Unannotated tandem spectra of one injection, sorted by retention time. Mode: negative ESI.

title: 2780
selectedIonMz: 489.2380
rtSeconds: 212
mz: [74.0233,87.9637,89.9729,116.0727,140.9734,142.9741,152.0643,169.0950,173.0925,173.1036,178.0936,185.0936,189.0739,193.9644,193.9781,195.9774,195.9872,197.9672,217.1345,226.0974,233.0848,242.1863,246.9790,248.9726,286.1668,298.1630,299.9807,302.1676,325.2139,342.1610,373.2143,417.2216,427.2287,459.2256,460.2349,489.2400]
intensity: [2,2,2,4,2,4,2,2,7,2,4,2,37,2,7,7,2,2,2,2,2,2,7,4,4,7,4,4,4,4,4,4,4,100,7,30]

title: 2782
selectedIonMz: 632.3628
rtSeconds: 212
mz: [146.8629,451.2002,451.2121,459.1774,459.2256,481.3189,489.2524,573.2498,573.2767,588.2061]
intensity: [33,33,33,33,67,33,33,33,100,33]

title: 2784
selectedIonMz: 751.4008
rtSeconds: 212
mz: [171.1054,307.0946,391.2036,417.2388,487.1629,563.2948,563.3281,632.3563,650.3584,650.3763,650.4014,692.3237,751.4016]
intensity: [3,3,3,3,3,3,3,3,6,3,3,3,100]

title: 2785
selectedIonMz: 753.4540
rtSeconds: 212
mz: [717.3956,751.3361,751.4208]
intensity: [8,8,100]

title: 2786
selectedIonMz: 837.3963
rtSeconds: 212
mz: [515.9825,533.6543,534.9730,534.9990,551.3365,551.9933,552.6537,552.6736,553.3444,569.0019,569.6859,570.3367,587.3033,587.3373,588.0118,667.3384,679.3671,694.6846,695.3588,696.6859,697.3685,725.3208,727.3506,727.3696,732.0002,750.5044,751.4016,751.4439,753.3981,753.4521,754.4089,754.4359,757.3643,771.3805,801.4088,837.3895]
intensity: [25,37,25,25,25,37,37,25,25,25,25,37,12,12,12,12,12,12,12,12,12,12,25,25,12,49,49,25,95,49,25,25,25,37,100,49]

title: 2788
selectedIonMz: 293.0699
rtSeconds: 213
mz: [41.9981,42.9974,74.0258,74.0306,92.0224,95.0131,96.9568,108.0185,126.9955,128.0300,132.0437,134.0209,135.0314,136.0358,142.0231,143.0464,158.0322,158.0622,161.0351,177.0339,185.0382,189.0391,191.0537,191.0673,201.0375,203.0508,213.0399,213.0522,215.0813,218.0237,219.0457,221.1491,229.0353,231.0557,249.0681,293.0680]
intensity: [2,2,4,2,7,4,4,6,2,2,2,2,100,6,4,2,2,2,4,2,2,2,2,2,9,2,2,2,4,2,2,4,2,14,6,15]

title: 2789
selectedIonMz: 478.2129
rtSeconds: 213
mz: [80.9646,84.0455,86.0241,87.9729,92.9317,94.9240,96.9596,99.9965,120.0144,121.9913,122.0084,130.0892,135.0297,140.9718,147.0418,152.8799,154.8791,189.0681,193.9801,195.9735,202.0090,210.8368,212.8430,214.0810,241.0702,248.9794,255.0937,265.0982,270.7862,281.2512,293.0560,301.9724,303.9779,396.2474,434.2394,478.2198]
intensity: [79,40,60,40,60,40,21,21,40,40,21,21,40,40,21,21,21,21,60,21,21,40,21,21,21,40,40,21,21,40,21,21,21,40,40,100]

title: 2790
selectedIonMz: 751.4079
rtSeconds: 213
mz: [171.1017,187.0737,241.0179,248.9749,281.2394,281.2582,297.0408,307.1021,469.1402,552.5548,579.2743,579.2946,659.4562,685.3686,692.3757,713.3970,715.3537,715.3800,715.4739,749.0310,749.0656,751.4056]
intensity: [1,1,1,1,1,1,1,1,1,1,1,1,1,1,1,1,1,1,1,1,1,100]

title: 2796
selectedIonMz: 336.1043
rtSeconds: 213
mz: [41.9954,74.0258,82.0314,85.0442,110.8968,111.0552,117.0345,123.0520,128.0809,134.0600,134.0681,140.0790,144.8638,158.0587,166.0647,167.0475,172.0662,184.0723,199.1751,275.0528,290.1047,290.1263,302.1067]
intensity: [26,26,13,13,13,39,13,100,13,13,13,39,13,26,26,13,26,26,13,13,13,26,26]

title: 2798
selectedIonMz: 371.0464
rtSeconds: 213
mz: [78.9581,95.0144,135.0346,201.0356,201.0495,231.0429,239.0043,275.0551,353.0300,371.0514]
intensity: [7,7,100,7,7,7,7,7,7,13]

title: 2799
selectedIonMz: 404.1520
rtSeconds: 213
mz: [135.0346,138.0524,181.0593,231.0493]
intensity: [100,50,50,50]

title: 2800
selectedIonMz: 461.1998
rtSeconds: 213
mz: [70.9443,87.9716,89.9636,106.9245,123.9483,125.9446,140.9751,142.9708,144.9721,176.9498,176.9573,193.9820,194.9677,195.9755,197.9752,241.0702,242.0880,246.9791,248.9816,271.0800,299.9832,301.9724,303.9730,327.1427,341.1611,352.9878,354.9705,354.9864,376.1383,377.1445,405.9843,407.9828,425.1866,443.1924,461.1942]
intensity: [11,28,6,6,11,11,94,79,6,11,6,100,6,66,17,17,6,34,28,6,11,23,11,11,11,6,6,6,23,6,6,6,6,11,67]

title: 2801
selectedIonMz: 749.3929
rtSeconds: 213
mz: [140.9818,193.9781,195.9715,241.0702,283.2648,299.9905,301.9846,420.2581,445.9773,461.1700,461.2062,662.4292,662.4979,669.3293,713.3519,749.3849]
intensity: [14,7,7,7,7,7,7,7,7,7,14,7,7,7,7,100]

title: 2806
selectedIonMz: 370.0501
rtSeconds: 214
mz: [42.0035,78.9580,92.0263,96.9650,97.9652,135.0361,146.8662,167.0201,201.0493,203.0586,222.0566,231.0426,238.0145]
intensity: [19,37,37,19,19,100,37,19,19,19,19,19,19]

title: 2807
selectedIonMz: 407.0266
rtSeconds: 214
mz: [70.9489,87.9742,95.0130,135.0296,136.0340,140.9750,142.9723,193.9799,213.0109,231.0405,239.0019,246.9877,248.9769,275.0525,275.0688,371.0077,371.0428]
intensity: [37,37,12,83,12,70,24,37,24,12,12,12,24,12,12,12,100]

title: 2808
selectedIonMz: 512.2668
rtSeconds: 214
mz: [96.9623,135.0296,144.8603,144.8721,146.8696,193.9818,246.9656,246.9832,299.9829,371.0456,432.3145,512.2609]
intensity: [68,16,8,16,8,23,8,8,16,23,16,100]

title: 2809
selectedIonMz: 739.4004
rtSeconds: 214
mz: [293.0605,391.2089,419.2529,512.2641,512.2831,577.3341,606.4821,739.4050]
intensity: [4,4,4,17,4,4,4,100]

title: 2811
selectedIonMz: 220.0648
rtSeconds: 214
mz: [41.0077,42.0017,42.0363,43.0214,43.0287,46.9976,56.0512,70.0240,71.0152,72.0456,85.0299,88.0387,88.0467,99.0488,114.0529,128.0696,148.0452,172.0624,174.0532]
intensity: [4,2,4,6,4,100,2,2,4,2,2,2,2,4,2,6,4,2,2]

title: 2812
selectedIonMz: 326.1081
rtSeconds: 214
mz: [87.9728,92.9262,94.9212,140.9766,193.0495,193.0729,207.0708,208.0932,221.0485,236.0804]
intensity: [80,20,20,60,20,40,20,20,20,100]

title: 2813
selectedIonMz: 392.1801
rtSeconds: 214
mz: [83.0526,116.0681,135.0296,156.0370,164.0732,172.1029,196.1031,217.1343,219.1474,236.0718,236.0869,276.1675,362.1781]
intensity: [25,25,25,50,100,25,25,25,25,75,25,25,50]

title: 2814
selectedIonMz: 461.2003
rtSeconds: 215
mz: [70.9442,87.9755,123.9435,135.0280,140.9750,142.9757,193.9760,193.9857,195.9713,197.9670,236.0826,241.0722,246.9810,248.9725,250.9830,299.9780,301.9720,327.1525,354.9860,358.1115,376.1324,443.1682]
intensity: [19,19,19,39,100,39,78,39,39,19,19,58,39,58,19,39,39,19,19,19,39,19]

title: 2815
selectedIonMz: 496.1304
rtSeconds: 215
mz: [70.9430,87.9768,92.9303,96.9221,123.9513,135.0296,140.9716,142.9757,146.8645,157.0267,184.0416,193.9760,195.9753,195.9871,202.0487,204.9270,246.9943,247.9758,248.9658,267.0760,287.0658,292.0655,293.0677,299.9756,299.9877,300.9815,301.9623,303.9776,316.1104,316.1328,352.9768,354.9781,360.0899,405.9811,461.1937,496.1355]
intensity: [8,30,8,8,15,30,30,15,8,8,8,38,23,8,23,8,15,8,8,87,8,8,8,15,8,8,8,8,15,8,8,8,100,15,15,83]

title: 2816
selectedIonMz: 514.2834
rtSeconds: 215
mz: [87.9715,89.9702,96.9595,98.9482,108.9184,134.0435,140.9716,142.9723,146.8645,150.8848,176.9515,193.9740,195.9772,197.9651,208.8418,246.9700,246.9832,248.9769,262.7718,266.8028,267.0668,299.9780,301.9745,301.9965,303.9850,322.7351,352.9874,353.9833,354.9781,360.0846,407.9796,409.9772,411.9855,470.2269,496.3828,514.2760]
intensity: [3,1,1,1,1,1,5,2,1,1,1,7,4,1,1,2,4,3,1,1,2,3,3,2,1,1,2,1,2,1,1,2,1,1,2,100]

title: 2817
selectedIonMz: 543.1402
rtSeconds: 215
mz: [92.0209,123.9482,135.0329,136.0340,140.9783,142.9757,193.9779,195.9733,246.9810,248.9747,250.9697,270.0581,271.0588,293.0677,301.9843,305.9726,317.0704,335.0632,335.0864,349.0911,352.9874,354.9887,356.9770,407.1002,408.0988,409.9829,411.1046,469.2888,499.3111,514.2888,515.2898]
intensity: [3,3,100,6,9,6,16,9,3,9,3,3,22,6,6,3,3,6,3,13,3,6,3,78,6,3,3,3,3,39,6]

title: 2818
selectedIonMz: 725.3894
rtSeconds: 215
mz: [135.0312,140.9750,171.0942,241.0133,271.0519,349.0805,407.0917,419.2472,469.1488,514.2568,543.1252,543.1776,725.3846]
intensity: [5,3,3,5,3,3,5,3,3,3,3,3,100]

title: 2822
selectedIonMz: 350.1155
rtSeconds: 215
mz: [41.9999,91.0558,92.0224,95.0268,108.0200,135.0314,137.0768,144.8706,158.0587,229.1332,267.0741]
intensity: [4,2,2,1,4,100,1,1,4,3,2]

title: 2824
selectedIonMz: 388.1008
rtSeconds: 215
mz: [41.9990,92.9291,108.0433,135.0314,138.0475,157.0692,158.0552,179.0814,191.0809,229.1396,248.0956,266.0692,272.1429,279.1109,292.0706,308.1299,308.1496,370.1020]
intensity: [50,25,25,75,25,25,25,75,50,75,25,25,25,25,25,100,75,25]

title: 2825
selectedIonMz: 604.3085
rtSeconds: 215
mz: [92.9236,123.9452,125.9462,140.9735,142.9709,144.8706,193.9782,195.9618,208.8441,229.1332,264.7667,266.7917,308.1447,353.9785,355.9799,356.9828,406.9788,408.9797,408.9911,419.1528,435.4790,436.4854,460.9921,461.9792,490.2726,490.9543,545.2369,568.1378,568.2551,568.3388,569.1129]
intensity: [50,50,50,100,50,50,50,50,50,100,50,50,50,50,50,50,50,100,50,50,50,50,50,50,50,50,50,50,50,50,50]

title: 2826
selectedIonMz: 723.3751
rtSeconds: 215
mz: [142.9692,143.0767,281.2489,284.7662,417.2304,723.3737]
intensity: [5,5,5,5,5,100]

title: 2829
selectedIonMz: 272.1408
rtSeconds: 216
mz: [41.9999,83.0271,91.0518,94.9254,104.0211,117.0315]
intensity: [100,50,50,50,50,100]

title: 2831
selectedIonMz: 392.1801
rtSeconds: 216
mz: [94.9254,135.0298,140.9768,147.0401,164.0771,172.1124,195.9834,196.1054,276.1749,296.1020,312.1883,324.1887,362.1705]
intensity: [33,33,33,33,100,33,33,33,33,33,33,67,67]

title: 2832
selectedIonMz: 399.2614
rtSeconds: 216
mz: [115.0833,116.0697,130.0828,164.0807,183.1508,187.1064,255.1028,256.2014,256.2104,267.0695,354.0446,355.2698,382.0038,399.2629]
intensity: [67,33,67,33,33,33,33,67,33,33,33,33,33,100]

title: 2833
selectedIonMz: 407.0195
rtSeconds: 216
mz: [87.9743,96.9666,123.9468,130.0892,135.0314,136.0342,140.9701,142.9776,193.9860,195.9696,217.0062,231.0387,239.0000,253.1585,371.0515,399.2657]
intensity: [20,20,20,20,80,20,40,40,40,20,20,20,20,20,100,20]

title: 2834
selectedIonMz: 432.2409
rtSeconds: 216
mz: [41.9981,80.9659,86.0306,92.9209,121.9913,135.0298,135.0379,193.9821,263.2347,265.2585,281.2394,293.0609,306.2754,350.2529,371.0488,388.2607,432.2361]
intensity: [9,38,19,9,9,19,9,19,19,9,9,9,28,28,9,19,100]

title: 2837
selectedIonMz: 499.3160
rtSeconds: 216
mz: [70.9467,72.9441,87.9664,87.9743,89.9676,98.0238,123.9452,125.9462,140.9752,142.9709,142.9809,144.9670,144.9823,153.0293,154.0148,193.9684,195.9696,195.9795,197.9713,248.9772,250.9722,300.9819,301.9798,302.9793,303.9731,304.9710,305.9804,359.0034,380.2509,389.1499,398.2584,409.9721,448.3010,455.2778,455.3018,463.3120]
intensity: [28,28,14,28,28,14,14,14,56,56,14,28,14,14,14,28,28,42,28,28,14,14,14,28,56,14,28,14,28,14,14,28,100,28,28,28]

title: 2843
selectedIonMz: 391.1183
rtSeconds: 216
mz: [83.0527,97.0385,111.0567,119.0481,123.0489,123.9499,135.0231,135.0427,135.0493,140.9767,142.9724,144.9686,163.0347,167.0311,167.0402,170.0282,176.0686,179.0757,180.0699,192.0688,197.9553,246.9790,248.9859,249.1567,275.1529,282.1189,309.1369,361.1575]
intensity: [50,50,25,25,25,25,25,50,25,50,50,25,25,25,50,25,25,25,25,75,25,25,50,25,25,100,50,25]

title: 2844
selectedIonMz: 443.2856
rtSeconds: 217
mz: [70.9419,72.9417,74.0233,87.9742,92.9304,113.0214,115.0471,115.0893,130.0811,140.9817,142.9657,193.9761,195.9695,197.9692,208.1278,228.1769,248.9771,250.9698,256.1990,299.9734,300.9866,301.9698,301.9796,352.9745,365.2708,369.2994,399.2599,400.2741,407.9997,413.2502,413.2788]
intensity: [20,20,20,40,20,20,20,60,20,40,20,40,40,20,20,40,40,20,40,20,20,20,20,20,20,20,100,20,40,40,40]

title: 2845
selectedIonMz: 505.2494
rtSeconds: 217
mz: [113.0707,130.0892,135.0329,260.0753,389.2800,399.2627,469.2892,469.3136]
intensity: [33,67,33,100,33,33,33,33]

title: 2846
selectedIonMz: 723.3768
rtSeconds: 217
mz: [241.0091,259.0204,268.7967,419.2618,579.2809,579.3012,721.1037,723.3694]
intensity: [6,3,3,6,3,3,6,100]

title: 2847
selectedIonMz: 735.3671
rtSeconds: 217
mz: [94.9226,210.8408,262.7834,648.4391,697.3277,699.3439,699.4666,699.4926,723.3619,723.4904,724.3637,724.3864,735.3648]
intensity: [9,9,9,9,9,9,18,18,61,9,27,9,100]

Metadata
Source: Homo sapiens
Mass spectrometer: ABI Sciex 6600 TripleTOF
Preparation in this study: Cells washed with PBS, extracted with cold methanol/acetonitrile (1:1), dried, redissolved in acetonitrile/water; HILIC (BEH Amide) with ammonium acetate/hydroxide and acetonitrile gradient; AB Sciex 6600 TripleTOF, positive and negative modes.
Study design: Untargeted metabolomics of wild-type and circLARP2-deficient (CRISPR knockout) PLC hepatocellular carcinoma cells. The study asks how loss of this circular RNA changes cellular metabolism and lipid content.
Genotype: circLARP2 knockout
Material: Cultured cells
Strain: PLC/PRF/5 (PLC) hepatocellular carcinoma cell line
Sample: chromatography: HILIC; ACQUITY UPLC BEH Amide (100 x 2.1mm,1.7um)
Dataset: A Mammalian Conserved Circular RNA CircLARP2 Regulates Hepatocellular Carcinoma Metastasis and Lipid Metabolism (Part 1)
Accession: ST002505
